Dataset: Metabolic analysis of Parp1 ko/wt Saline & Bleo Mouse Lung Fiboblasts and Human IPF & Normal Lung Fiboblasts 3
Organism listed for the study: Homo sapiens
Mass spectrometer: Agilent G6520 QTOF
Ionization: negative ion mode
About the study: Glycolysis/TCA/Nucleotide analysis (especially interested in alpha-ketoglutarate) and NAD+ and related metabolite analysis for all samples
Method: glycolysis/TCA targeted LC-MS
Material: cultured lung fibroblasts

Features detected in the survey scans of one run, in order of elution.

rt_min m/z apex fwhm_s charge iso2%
13.62 325.093 7.5e2 9 - -
13.63 720.467 1.4e3 33 - -
13.67 723.494 2.9e3 47 - -
13.67 145.097 2.4e3 50 - -
13.67 984.005 1.0e3 26 - -
13.67 362.973 8.9e2 15 - -
13.67 299.004 8.2e2 19 - -
13.68 238.885 9.2e2 44 - -
13.70 721.478 2.3e3 32 - -
13.70 246.896 8.8e2 46 - -
13.70 280.976 8.7e2 23 - -
13.72 258.847 1.2e3 28 - -
13.72 129.091 9.1e2 23 - -
13.73 437.073 1.7e3 36 - -
13.73 267.070 7.7e2 9 - -
13.75 193.049 9.8e2 12 - -
13.75 982.299 9.7e2 33 - -
13.77 198.970 8.9e2 8 - -
13.77 725.513 8.7e2 54 - -
13.80 241.217 1.6e3 37 - -
13.80 724.499 1.3e3 42 - -
13.80 256.850 1.2e3 49 - -
13.80 722.485 1.1e3 31 - -
13.82 200.889 8.9e2 33 - -
13.83 154.941 1.4e3 29 - -
13.83 198.892 1.1e3 48 - -
13.83 304.855 8.1e2 51 - -
13.85 333.057 1.8e3 14 - -
13.87 227.097 9.4e2 7 - -
13.88 328.981 8.4e2 19 - -
13.88 253.215 7.3e2 69 - -
13.90 285.101 7.7e2 32 - -
13.92 152.938 1.8e3 71 - -
13.92 261.062 8.7e2 6 - -
13.93 284.266 1.3e3 94 - -
13.93 193.052 9.0e2 12 - -
13.95 697.477 2.1e3 35 1 -
13.95 250.029 1.0e3 14 - -
13.98 225.992 1.6e3 9 - -
13.98 228.046 8.4e2 5 - -
